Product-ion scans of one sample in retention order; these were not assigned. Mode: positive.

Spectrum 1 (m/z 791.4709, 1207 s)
peaks <- data.frame(MZ = c(563.4637, 791.4696),
  h = c(30, 999))

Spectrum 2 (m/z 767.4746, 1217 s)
peaks <- data.frame(MZ = c(90.9767, 195.0033, 226.9517, 733.6111, 765.4551, 767.4704),
  h = c(42, 43, 120, 35, 251, 999))

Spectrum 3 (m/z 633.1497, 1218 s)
peaks <- data.frame(MZ = c(90.9768, 226.9517, 633.1502),
  h = c(38, 162, 999))

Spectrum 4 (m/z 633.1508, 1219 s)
peaks <- data.frame(MZ = c(90.9761, 226.9518, 633.1498),
  h = c(12, 71, 999))

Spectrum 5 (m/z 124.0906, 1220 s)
peaks <- data.frame(MZ = c(83.0604, 106.0656, 122.0965, 124.0868),
  h = c(64, 33, 360, 999))

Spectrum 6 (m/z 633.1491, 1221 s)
peaks <- data.frame(MZ = c(90.9766, 226.9515, 362.9259, 633.1492),
  h = c(13, 39, 6, 999))

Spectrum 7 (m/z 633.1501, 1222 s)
peaks <- data.frame(MZ = c(90.9767, 226.9514, 633.1509),
  h = c(21, 60, 999))

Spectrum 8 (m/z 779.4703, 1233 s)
peaks <- data.frame(MZ = c(184.0731, 477.2472, 491.2596, 555.4019, 779.4688),
  h = c(30, 50, 35, 41, 999))

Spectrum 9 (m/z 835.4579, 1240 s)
peaks <- data.frame(MZ = c(91.0542, 489.2471, 767.4702, 768.4732, 769.4773, 789.4521),
  h = c(30, 24, 999, 434, 107, 26))

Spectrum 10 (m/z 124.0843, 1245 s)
peaks <- data.frame(MZ = c(82.0650, 83.0601, 122.0965, 124.0872),
  h = c(31, 44, 311, 999))

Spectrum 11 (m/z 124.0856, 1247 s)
peaks <- data.frame(MZ = c(79.0541, 83.0606, 107.0726, 122.0967, 124.0869),
  h = c(26, 68, 23, 293, 999))

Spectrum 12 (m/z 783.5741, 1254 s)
peaks <- data.frame(MZ = c(301.1408, 393.2975, 393.3329, 394.3011, 395.3025, 413.2664, 414.2692),
  h = c(21, 999, 30, 270, 23, 459, 122))

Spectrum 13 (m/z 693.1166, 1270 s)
peaks <- data.frame(MZ = c(693.1159, 693.4773),
  h = c(999, 22))

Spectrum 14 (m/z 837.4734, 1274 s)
peaks <- data.frame(MZ = c(93.0702, 491.2624, 769.4858, 770.4894, 771.4926, 791.4747),
  h = c(36, 40, 999, 466, 134, 26))

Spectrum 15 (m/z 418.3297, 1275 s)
peaks <- data.frame(MZ = c(140.1073, 418.3292),
  h = c(228, 999))

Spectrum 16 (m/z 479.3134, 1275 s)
peaks <- data.frame(MZ = c(381.2036, 391.2243, 392.2287, 417.2762, 432.3005, 433.3032),
  h = c(81, 346, 124, 47, 999, 259))

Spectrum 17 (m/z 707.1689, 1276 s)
peaks <- data.frame(MZ = c(73.0468, 707.1687),
  h = c(6, 999))

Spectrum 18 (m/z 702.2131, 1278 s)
peaks <- data.frame(MZ = c(73.0468, 207.0326, 223.0638, 225.0433, 226.9515, 265.0205, 266.9991, 281.0516, 297.0825, 299.0619, 341.0180, 355.0703, 356.0714, 357.0683, 359.0293, 371.1017, 429.0893, 430.0897),
  h = c(679, 476, 403, 311, 153, 184, 326, 454, 161, 176, 298, 999, 299, 169, 152, 361, 300, 129))

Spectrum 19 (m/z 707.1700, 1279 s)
peaks <- data.frame(MZ = c(707.1693),
  h = c(999))

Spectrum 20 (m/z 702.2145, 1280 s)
peaks <- data.frame(MZ = c(73.0469, 207.0327, 223.0640, 225.0432, 226.9520, 265.0200, 266.9998, 281.0519, 285.0098, 297.0828, 299.0630, 341.0185, 355.0709, 356.0709, 357.0686, 359.0292, 371.1019, 429.0897),
  h = c(665, 496, 418, 261, 258, 167, 306, 412, 146, 145, 142, 272, 999, 350, 178, 161, 320, 320))

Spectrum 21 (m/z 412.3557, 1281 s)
peaks <- data.frame(MZ = c(411.3260, 412.3551),
  h = c(36, 999))

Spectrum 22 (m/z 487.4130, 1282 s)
peaks <- data.frame(MZ = c(485.3591, 485.3941, 487.4124),
  h = c(69, 68, 999))

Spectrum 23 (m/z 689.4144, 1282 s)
peaks <- data.frame(MZ = c(379.0906, 380.0939, 411.1164, 412.1195, 689.4139),
  h = c(473, 93, 999, 200, 94))

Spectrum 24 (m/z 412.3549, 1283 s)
peaks <- data.frame(MZ = c(412.3552),
  h = c(999))

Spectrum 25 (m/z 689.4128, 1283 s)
peaks <- data.frame(MZ = c(335.0989, 379.0902, 380.0944, 411.1170, 412.1212, 689.4128),
  h = c(26, 505, 112, 999, 205, 118))

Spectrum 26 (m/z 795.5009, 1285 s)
peaks <- data.frame(MZ = c(491.2616, 793.4843, 795.5023),
  h = c(36, 56, 999))

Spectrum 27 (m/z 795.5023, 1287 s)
peaks <- data.frame(MZ = c(79.0548, 81.0700, 85.0288, 91.0544, 491.2605, 493.2764, 793.4814, 795.5014),
  h = c(12, 14, 16, 14, 42, 20, 27, 999))

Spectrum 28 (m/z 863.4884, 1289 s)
peaks <- data.frame(MZ = c(181.0256, 795.5020, 796.5058, 797.5084, 817.4866),
  h = c(161, 999, 546, 144, 33))

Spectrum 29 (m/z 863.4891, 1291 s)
peaks <- data.frame(MZ = c(181.0259, 795.5009, 796.5038, 797.5072, 817.4832),
  h = c(34, 999, 524, 140, 51))

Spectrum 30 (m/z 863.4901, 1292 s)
peaks <- data.frame(MZ = c(795.5019, 796.5056, 797.5078, 797.6631, 817.4832),
  h = c(999, 454, 125, 32, 37))

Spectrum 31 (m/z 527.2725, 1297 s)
peaks <- data.frame(MZ = c(525.3756, 527.2714),
  h = c(48, 999))

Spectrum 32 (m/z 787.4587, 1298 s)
peaks <- data.frame(MZ = c(719.4715, 720.4741, 721.4769),
  h = c(999, 397, 107))

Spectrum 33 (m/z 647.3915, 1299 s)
peaks <- data.frame(MZ = c(579.4036, 580.4069, 647.3926),
  h = c(112, 42, 999))

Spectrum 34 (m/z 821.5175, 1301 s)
peaks <- data.frame(MZ = c(79.0537, 85.0286, 519.2926, 543.2900, 821.5161),
  h = c(17, 18, 70, 18, 999))

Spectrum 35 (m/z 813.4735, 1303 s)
peaks <- data.frame(MZ = c(745.4858, 746.4896, 747.4921, 748.4948, 767.4639),
  h = c(999, 519, 119, 25, 30))

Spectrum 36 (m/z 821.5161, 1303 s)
peaks <- data.frame(MZ = c(519.2938, 821.5170),
  h = c(52, 999))

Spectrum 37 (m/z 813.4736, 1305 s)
peaks <- data.frame(MZ = c(745.4860, 746.4901, 747.4918, 767.4675),
  h = c(999, 526, 107, 37))

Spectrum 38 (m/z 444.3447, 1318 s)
peaks <- data.frame(MZ = c(138.0917, 168.1378, 444.3443),
  h = c(50, 47, 999))

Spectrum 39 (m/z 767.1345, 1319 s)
peaks <- data.frame(MZ = c(90.9765, 226.9522, 393.3352, 394.3381, 767.1368),
  h = c(22, 49, 41, 50, 999))

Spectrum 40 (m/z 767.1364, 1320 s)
peaks <- data.frame(MZ = c(90.9768, 226.9524, 393.3338, 394.3392, 767.1357),
  h = c(31, 32, 40, 25, 999))

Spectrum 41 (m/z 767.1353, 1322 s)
peaks <- data.frame(MZ = c(226.9508, 362.9269, 631.4341, 632.4362, 767.1351),
  h = c(76, 62, 147, 45, 999))

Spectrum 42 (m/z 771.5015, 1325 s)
peaks <- data.frame(MZ = c(90.9773, 226.9513, 355.0705, 489.2466, 771.5017),
  h = c(22, 65, 22, 38, 999))

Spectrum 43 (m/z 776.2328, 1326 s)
peaks <- data.frame(MZ = c(73.0468, 147.0656, 207.0323, 223.0637, 225.0431, 265.0200, 266.9989, 281.0515, 282.0518, 297.0821, 299.0618, 341.0181, 355.0697, 356.0711, 357.0688, 359.0278, 371.1019, 429.0883),
  h = c(638, 145, 428, 322, 238, 184, 332, 599, 124, 153, 227, 221, 999, 276, 140, 144, 480, 240))

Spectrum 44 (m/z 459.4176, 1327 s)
peaks <- data.frame(MZ = c(457.3501, 457.4016, 459.4174),
  h = c(90, 106, 999))

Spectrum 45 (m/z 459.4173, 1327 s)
peaks <- data.frame(MZ = c(457.3496, 457.4000, 459.4178),
  h = c(112, 76, 999))

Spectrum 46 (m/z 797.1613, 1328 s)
peaks <- data.frame(MZ = c(495.2926, 797.1609),
  h = c(717, 999))

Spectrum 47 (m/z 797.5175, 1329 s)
peaks <- data.frame(MZ = c(95.0857, 495.2924, 733.4832, 797.5161),
  h = c(16, 58, 16, 999))

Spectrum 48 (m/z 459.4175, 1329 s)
peaks <- data.frame(MZ = c(160.0499, 457.3495, 457.4013, 459.4172),
  h = c(70, 125, 124, 999))

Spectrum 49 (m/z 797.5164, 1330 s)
peaks <- data.frame(MZ = c(61.0281, 495.2925, 496.2956, 543.2935, 797.5161),
  h = c(14, 40, 15, 18, 999))

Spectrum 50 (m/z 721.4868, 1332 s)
peaks <- data.frame(MZ = c(493.2773, 721.4853),
  h = c(42, 999))

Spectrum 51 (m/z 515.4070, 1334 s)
peaks <- data.frame(MZ = c(193.1203, 194.1234, 237.1099, 238.1139, 515.4069),
  h = c(999, 108, 294, 36, 53))

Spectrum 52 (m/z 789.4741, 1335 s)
peaks <- data.frame(MZ = c(721.4861, 722.4883, 723.4931),
  h = c(999, 432, 111))

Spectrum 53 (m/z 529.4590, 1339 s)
peaks <- data.frame(MZ = c(293.1260, 294.1305, 527.4443, 529.4587),
  h = c(240, 28, 98, 999))

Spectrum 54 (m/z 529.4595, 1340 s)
peaks <- data.frame(MZ = c(275.1158, 293.1263, 294.1307, 311.1370, 527.4440, 529.4596),
  h = c(58, 294, 27, 39, 59, 999))

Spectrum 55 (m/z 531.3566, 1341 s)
peaks <- data.frame(MZ = c(275.1163, 293.1266, 294.1306, 311.1379, 312.1401, 529.4592, 531.3558),
  h = c(110, 987, 232, 156, 52, 999, 667))

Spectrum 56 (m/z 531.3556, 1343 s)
peaks <- data.frame(MZ = c(275.1156, 293.1268, 294.1296, 311.1377, 529.4588, 531.3555),
  h = c(153, 999, 163, 89, 576, 490))

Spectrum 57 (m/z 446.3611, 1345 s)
peaks <- data.frame(MZ = c(140.1073, 165.0914, 444.3381, 446.3607),
  h = c(211, 148, 81, 999))

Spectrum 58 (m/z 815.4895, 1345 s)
peaks <- data.frame(MZ = c(73.0286, 747.5024, 748.5059, 749.5090, 750.5143),
  h = c(30, 999, 441, 160, 28))

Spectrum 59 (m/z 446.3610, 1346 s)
peaks <- data.frame(MZ = c(137.0961, 140.1075, 165.0917, 444.3378, 446.3605),
  h = c(34, 163, 256, 48, 999))

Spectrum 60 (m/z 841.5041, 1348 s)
peaks <- data.frame(MZ = c(90.9772, 226.9511, 771.6475, 772.6467, 773.5173, 774.5205, 775.5214, 795.4971),
  h = c(52, 65, 138, 86, 999, 440, 132, 52))

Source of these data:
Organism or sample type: Pseudo-nitzschia multistriata
MS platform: Bruker Daltonics maXis series
Material: cell pellet endo-metabolites
Medium: artificial sea water
Dataset: MetaboLights MTBLS1714 - GNPS A metabolomics exploration of the sexual phase in the marine diatom Pseudo-nitzschia multistriata
Keywords: GNPS Metabolomics MetaboLights
